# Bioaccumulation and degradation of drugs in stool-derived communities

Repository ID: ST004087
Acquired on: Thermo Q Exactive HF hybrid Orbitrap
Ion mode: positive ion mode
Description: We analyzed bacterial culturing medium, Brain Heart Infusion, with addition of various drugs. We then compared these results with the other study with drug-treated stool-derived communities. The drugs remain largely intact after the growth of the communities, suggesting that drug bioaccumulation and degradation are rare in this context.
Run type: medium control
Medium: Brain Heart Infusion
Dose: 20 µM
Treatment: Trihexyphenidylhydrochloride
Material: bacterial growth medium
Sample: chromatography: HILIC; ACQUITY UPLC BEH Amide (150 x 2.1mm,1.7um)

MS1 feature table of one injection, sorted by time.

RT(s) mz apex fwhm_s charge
137 477.2374 2.8e6 1 -
137 553.3345 2.5e6 5 1
137 145.1083 1.9e6 3 -
137 215.1389 1.9e6 2 -
137 332.2179 1.8e6 3 -
137 269.1262 1.7e6 1 -
137 96.3098 1.5e6 2 -
137 96.3116 1.2e6 2 -
137 268.2020 1.2e6 1 -
137 601.3338 1.0e6 2 -
137 170.0599 9.6e5 2 -
137 272.1603 8.8e5 3 -
137 117.0577 5.2e5 2 -
137 247.0591 4.7e6 1 -
137 146.0600 4.6e6 2 -
137 499.1986 4.1e6 3 1
137 210.1284 4.1e6 2 -
137 144.0808 3.9e6 2 -
137 159.0917 3.2e6 2 -
137 245.0510 2.9e6 1 -
137 91.0546 2.9e6 2 -
137 132.0808 2.4e6 2 -
137 206.0945 2.3e6 1 -
137 591.2902 1.6e6 3 -
137 166.6874 1.6e6 2 -
137 165.4883 1.5e6 2 -
137 93.0702 1.4e6 2 -
137 297.1324 1.2e6 2 -
137 320.1718 1.2e6 1 -
137 515.1935 1.0e6 2 -
137 143.0730 9.0e5 1 -
137 192.0956 8.8e5 2 -
137 240.1455 8.4e5 2 -
137 354.1783 7.1e5 1 -
137 105.0701 5.4e5 2 -
137 102.0466 4.6e5 2 -
137 664.1907 2.1e6 1 -
137 207.1128 1.6e6 2 -
137 121.0779 1.5e6 2 -
137 190.0861 1.4e6 2 -
137 119.0731 1.0e6 2 -
137 146.1651 9.4e5 6 -
137 354.9415 9.3e5 1 -
138 112.8959 4.4e6 3 -
138 457.1961 3.2e6 2 -
138 130.0651 2.0e6 3 -
138 484.0439 2.0e6 2 -
138 283.0067 2.0e6 2 -
138 315.1816 1.6e6 2 -
138 315.9303 1.5e6 2 -
138 79.9901 8.9e5 2 -
138 317.9282 7.6e5 2 -
138 211.1440 6.0e5 3 -
138 314.2070 5.6e5 3 -
138 325.9592 4.8e6 2 -
138 282.0485 2.8e6 3 -
138 528.9944 1.8e6 2 -
138 244.0928 1.5e6 2 -
138 114.8930 1.4e6 3 -
138 201.0887 1.3e6 4 -
138 437.2159 1.3e6 4 -
138 331.1165 1.2e6 2 -
138 394.2083 1.1e6 2 -
138 112.0507 9.3e5 2 -
138 602.3657 6.7e5 4 -
139 131.1179 4.5e6 2 -
139 206.8858 2.8e6 2 -
139 409.9207 2.7e6 2 -
139 411.0484 2.5e6 1 -
139 252.0454 2.3e6 4 -
139 433.2443 2.1e6 3 -
139 399.2600 1.8e6 7 -
139 124.9227 1.8e6 2 -
139 100.0760 1.7e6 3 -
139 302.1498 1.5e6 2 -
139 471.2007 1.4e6 3 -
139 114.0915 1.4e6 41 -
139 301.0949 1.3e6 6 -
139 117.1023 1.3e6 2 -
139 290.8471 4.4e6 3 -
139 132.5285 2.0e6 2 -
139 293.9729 1.9e6 2 -
139 404.1347 1.8e6 3 -
139 131.6774 1.7e6 3 -
139 465.1748 1.3e6 2 -
139 543.8585 1.0e6 2 -
139 281.9461 9.5e5 2 -
139 377.0641 4.8e6 2 -
139 375.9364 4.6e6 2 -
139 265.1117 3.3e6 3 -
139 524.3078 1.7e6 4 -
139 459.8975 1.7e6 2 -
139 377.9340 1.4e6 2 -
139 292.8452 1.4e6 2 -
139 461.0252 1.3e6 2 -
139 427.2186 1.3e6 3 -
139 379.0620 9.3e5 2 -
139 249.1269 8.9e5 2 -
139 280.8185 6.7e5 2 -
140 173.1285 2.9e6 3 -
140 195.1603 1.9e6 2 -
140 431.2319 1.4e6 4 -
140 75.0322 6.1e5 3 -
140 305.0664 1.9e6 3 -
140 548.3065 7.6e5 3 -
140 469.1878 6.2e5 5 -
140 441.2343 5.6e5 3 -
141 242.1610 1.7e6 5 -
141 669.3937 8.0e5 2 -
141 417.2174 5.7e5 3 -
141 525.3113 4.9e5 2 -
141 728.4083 4.5e5 3 -
141 300.0414 1.4e6 2 -
141 359.2290 1.1e6 3 -
141 171.1128 7.1e5 3 -
141 120.0655 4.8e5 2 -
141 330.1659 4.6e6 4 -
141 203.2231 3.7e6 3 1
141 69.0702 3.2e6 3 -
141 295.1652 2.5e6 3 -
141 550.7923 2.0e6 2 -
141 631.3450 1.9e6 2 -
141 196.0967 1.8e6 3 -
141 360.1918 1.8e6 2 -
141 618.2589 1.7e6 2 -
141 711.3608 1.7e6 2 2
141 230.1519 1.5e6 3 -
141 130.0865 1.1e6 3 -
141 327.1423 1.0e6 2 -
141 570.2723 9.2e5 2 -
141 277.0695 9.2e5 2 -
141 607.3810 5.9e5 3 -
141 656.2147 5.6e5 2 -
141 333.1211 4.8e5 2 -
141 616.3390 4.3e5 2 -
141 235.1190 4.2e5 2 -
142 144.1019 3.6e6 2 -
142 233.0436 1.9e6 2 -
142 588.3500 1.8e6 2 -
142 368.1219 1.5e6 3 -
142 239.1137 1.1e6 2 -
142 384.1892 1.0e6 2 -
142 370.1738 1.0e6 6 -
142 196.1807 7.6e5 2 -
142 213.1234 6.8e5 2 -
142 158.1176 5.9e5 2 -
142 397.1846 5.6e5 2 -
142 340.1634 4.7e6 2 1
142 132.0923 4.3e6 2 -
142 360.1322 3.1e6 2 -
142 182.0811 2.8e6 2 -
142 132.1124 2.3e6 5 -
142 160.0969 2.1e6 2 -
142 212.1392 2.0e6 2 -
142 270.1561 1.7e6 3 -
142 227.1521 1.2e6 2 -
142 102.0916 1.1e6 2 -
142 479.2979 9.5e5 2 -
142 115.0755 7.2e5 1 -
142 84.0812 7.1e5 3 -
142 104.1068 5.5e5 3 -
143 209.1284 2.3e6 4 -
143 614.3062 2.3e6 4 -
143 318.2023 2.0e6 2 -
143 839.4484 2.0e6 2 -
143 591.2541 1.5e6 2 -
143 104.0708 1.5e6 3 -
143 356.1585 1.4e6 2 -
143 132.1153 1.2e6 5 -
143 286.1398 1.1e6 2 -
143 242.1136 8.7e5 2 -
143 228.1611 6.9e5 3 -
143 585.2525 5.8e5 2 -
143 463.2544 4.5e5 3 -
143 320.1635 4.0e6 2 -
143 553.2979 3.9e6 2 -
143 346.2339 3.3e6 2 -
143 617.3292 2.8e6 1 -
143 461.2605 2.1e6 3 -
143 859.3952 1.5e6 2 -
143 547.2974 1.3e6 4 -
143 249.1268 4.5e6 3 -
143 118.4494 2.2e6 3 -
143 821.4394 2.1e6 3 1
143 117.7251 1.8e6 4 -
144 462.3034 4.7e6 2 -
144 257.1472 2.8e6 2 -
144 158.0403 2.8e6 3 -
144 140.0682 2.3e6 3 -
144 236.1625 2.1e6 2 -
144 527.3185 1.0e6 3 -
145 443.2860 2.3e6 3 -
145 636.3425 1.8e6 4 -
145 417.2705 1.1e6 2 -
145 292.1655 3.7e6 2 -
145 70.0656 2.6e6 2 -
145 600.2463 4.1e6 2 -
145 62.0606 3.9e6 2 -
145 326.1475 3.7e6 2 -
145 300.1917 2.1e6 4 -
